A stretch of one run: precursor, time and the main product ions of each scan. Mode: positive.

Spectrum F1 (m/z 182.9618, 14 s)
picco 162.994 int. 1000
picco 134.999 int. 805
picco 153.009 int. 554
picco 172.978 int. 141
picco 116.988 int. 79
picco 144.983 int. 71
picco 105.003 int. 36

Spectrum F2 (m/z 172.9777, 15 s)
picco 162.994 int. 1000
picco 131.019 int. 380
picco 119.019 int. 228
picco 155.019 int. 223
picco 134.999 int. 178
picco 153.009 int. 141
picco 105.003 int. 134
picco 143.019 int. 106
picco 172.978 int. 106
picco 161.030 int. 102
picco 137.019 int. 85
picco 110.014 int. 70
picco 149.029 int. 68
picco 101.008 int. 60
picco 155.081 int. 50
picco 144.983 int. 48
picco 159.006 int. 45
picco 113.008 int. 45
picco 137.071 int. 44
picco 86.993 int. 43
picco 123.014 int. 34
picco 114.091 int. 32

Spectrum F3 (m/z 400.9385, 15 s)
picco 372.944 int. 1000
picco 258.964 int. 595
picco 245.051 int. 549
picco 240.953 int. 205
picco 185.030 int. 117
picco 305.072 int. 108
picco 276.974 int. 105
picco 143.019 int. 84
picco 227.040 int. 81
picco 263.061 int. 79
picco 173.030 int. 78
picco 161.030 int. 76
picco 155.019 int. 76
picco 306.955 int. 76
picco 218.984 int. 75
picco 354.934 int. 75
picco 390.953 int. 69
picco 239.017 int. 55
picco 373.945 int. 45
picco 230.969 int. 45
picco 259.035 int. 44
picco 252.999 int. 43

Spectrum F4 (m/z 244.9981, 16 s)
picco 221.983 int. 1000
picco 220.982 int. 188
picco 104.107 int. 152
picco 203.972 int. 106
picco 185.030 int. 100
picco 193.987 int. 94
picco 244.997 int. 86
picco 190.989 int. 81
picco 234.996 int. 72
picco 143.019 int. 65
picco 173.030 int. 58
picco 214.989 int. 57
picco 155.019 int. 56
picco 203.039 int. 55
picco 192.987 int. 47
picco 119.019 int. 46
picco 232.998 int. 45
picco 100.076 int. 44
picco 155.081 int. 42
picco 160.960 int. 40
picco 222.074 int. 40
picco 191.007 int. 39

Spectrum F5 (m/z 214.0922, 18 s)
picco 173.029 int. 1000
picco 191.040 int. 317
picco 214.092 int. 276
picco 105.003 int. 162
picco 145.035 int. 85
picco 86.993 int. 80
picco 163.045 int. 66
picco 204.108 int. 63
picco 208.955 int. 47
picco 155.019 int. 45
picco 190.989 int. 43
picco 123.014 int. 36
picco 196.045 int. 34
picco 155.082 int. 32
picco 68.982 int. 24
picco 186.097 int. 23

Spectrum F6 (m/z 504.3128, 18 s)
picco 214.092 int. 1000
picco 232.103 int. 645
picco 359.203 int. 235
picco 173.030 int. 111
picco 191.040 int. 26
picco 160.133 int. 25
picco 300.130 int. 24

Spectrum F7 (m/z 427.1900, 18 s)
picco 232.103 int. 1000
picco 214.092 int. 996
picco 109.026 int. 765
picco 168.100 int. 663
picco 282.080 int. 524
picco 359.203 int. 228
picco 173.030 int. 135
picco 191.040 int. 53
picco 223.006 int. 32
picco 255.119 int. 25
picco 300.127 int. 20

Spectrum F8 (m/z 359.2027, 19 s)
picco 214.092 int. 1000
picco 232.103 int. 661
picco 173.030 int. 296
picco 191.040 int. 84
picco 242.006 int. 25
picco 230.006 int. 25
picco 359.202 int. 24
picco 255.119 int. 21

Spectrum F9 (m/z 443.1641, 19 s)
picco 214.092 int. 1000
picco 232.103 int. 773
picco 125.000 int. 190
picco 359.203 int. 183
picco 184.074 int. 171
picco 298.054 int. 156
picco 173.029 int. 132
picco 316.179 int. 51
picco 191.040 int. 48
picco 298.167 int. 35
picco 215.095 int. 24

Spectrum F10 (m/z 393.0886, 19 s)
picco 365.094 int. 1000
picco 393.088 int. 505
picco 185.030 int. 175
picco 347.085 int. 130
picco 269.052 int. 128
picco 239.040 int. 116
picco 287.062 int. 108
picco 227.040 int. 99
picco 155.019 int. 99
picco 143.019 int. 99
picco 173.030 int. 93
picco 245.052 int. 85
picco 257.053 int. 85
picco 203.040 int. 79
picco 161.030 int. 78
picco 197.029 int. 75
picco 167.019 int. 62
picco 251.040 int. 61
picco 209.029 int. 60
picco 241.004 int. 58
picco 147.014 int. 56
picco 215.041 int. 55

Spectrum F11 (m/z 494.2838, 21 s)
picco 222.074 int. 1000
picco 349.174 int. 308
picco 290.101 int. 257
picco 240.084 int. 91
picco 204.064 int. 79
picco 284.061 int. 36
picco 146.118 int. 32
picco 109.026 int. 27
picco 160.134 int. 25
picco 242.052 int. 24

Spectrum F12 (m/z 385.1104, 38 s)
picco 385.108 int. 1000
picco 223.058 int. 120
picco 354.859 int. 72
picco 56.983 int. 67

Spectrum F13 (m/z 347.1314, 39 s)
picco 347.130 int. 1000
picco 167.082 int. 403
picco 70.065 int. 71
picco 149.858 int. 64

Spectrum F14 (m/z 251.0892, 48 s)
picco 251.088 int. 1000
picco 205.039 int. 173
picco 187.027 int. 160
picco 232.929 int. 109
picco 233.127 int. 71
picco 80.050 int. 68
picco 84.081 int. 67
picco 215.108 int. 63
picco 129.827 int. 61
picco 189.960 int. 60
picco 142.003 int. 59
picco 82.880 int. 57
picco 69.941 int. 51

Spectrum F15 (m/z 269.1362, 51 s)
picco 269.136 int. 1000
picco 210.132 int. 65
picco 251.141 int. 64
picco 84.082 int. 56
picco 51.066 int. 45

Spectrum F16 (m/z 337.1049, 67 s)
picco 337.100 int. 1000
picco 146.060 int. 160
picco 57.004 int. 50

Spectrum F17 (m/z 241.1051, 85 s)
picco 241.104 int. 1000
picco 223.095 int. 146
picco 181.086 int. 95
picco 99.044 int. 66
picco 97.065 int. 60
picco 70.065 int. 56
picco 55.055 int. 55
picco 84.081 int. 51
picco 95.086 int. 48
picco 216.969 int. 48
picco 55.022 int. 47
picco 195.099 int. 47
picco 71.050 int. 44

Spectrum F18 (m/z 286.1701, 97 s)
picco 286.171 int. 1000
picco 268.160 int. 133
picco 128.107 int. 109
picco 254.092 int. 71
picco 255.954 int. 63
picco 156.865 int. 52

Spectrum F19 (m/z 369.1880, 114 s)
picco 369.189 int. 1000
picco 59.981 int. 51
picco 105.064 int. 47
picco 100.066 int. 43

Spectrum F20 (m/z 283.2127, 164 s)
picco 70.065 int. 1000
picco 112.087 int. 747
picco 283.213 int. 203
picco 181.049 int. 23

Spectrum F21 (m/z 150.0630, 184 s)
picco 150.062 int. 1000
picco 106.036 int. 822
picco 105.033 int. 242
picco 96.052 int. 21

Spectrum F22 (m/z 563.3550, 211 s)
picco 563.361 int. 1000
picco 89.060 int. 180
picco 336.122 int. 111
picco 133.086 int. 71
picco 442.754 int. 60
picco 180.102 int. 57
picco 416.317 int. 56
picco 267.247 int. 54
picco 197.034 int. 54
picco 137.984 int. 52
picco 158.106 int. 50
picco 246.053 int. 47

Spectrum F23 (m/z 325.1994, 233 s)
picco 325.198 int. 1000
picco 99.044 int. 132
picco 289.180 int. 124
picco 307.187 int. 117
picco 95.086 int. 102
picco 97.065 int. 100
picco 125.096 int. 90
picco 107.085 int. 84
picco 137.096 int. 83
picco 123.080 int. 82
picco 133.101 int. 81
picco 151.075 int. 80
picco 81.070 int. 80
picco 71.049 int. 75
picco 135.020 int. 69
picco 265.179 int. 69
picco 179.033 int. 68
picco 99.080 int. 64
picco 261.185 int. 59
picco 145.101 int. 58
picco 109.064 int. 56
picco 119.085 int. 53

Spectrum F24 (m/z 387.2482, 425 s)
picco 387.248 int. 1000
picco 329.242 int. 131
picco 122.097 int. 105
picco 369.203 int. 70
picco 59.050 int. 60
picco 230.015 int. 58
picco 159.830 int. 57
picco 106.074 int. 56
picco 318.914 int. 54
picco 93.011 int. 48
picco 62.909 int. 42

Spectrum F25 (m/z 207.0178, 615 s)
picco 115.964 int. 1000
picco 133.975 int. 426
picco 184.002 int. 188
picco 165.991 int. 87
picco 156.991 int. 67
picco 116.972 int. 53

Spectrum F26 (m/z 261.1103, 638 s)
picco 261.110 int. 1000
picco 237.908 int. 124
picco 94.130 int. 57

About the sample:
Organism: Homo sapiens
Acquired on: Q Exactive
Sample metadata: extract: ethanol-water (9:1); time: day 20; clinical group: Staphylococcus aureus device infection; treatment: bacteriophage therapy with antibiotics; material: feces swab; method: C18 reverse phase, positive ESI, Q Exactive
Dataset: Bacteriophage
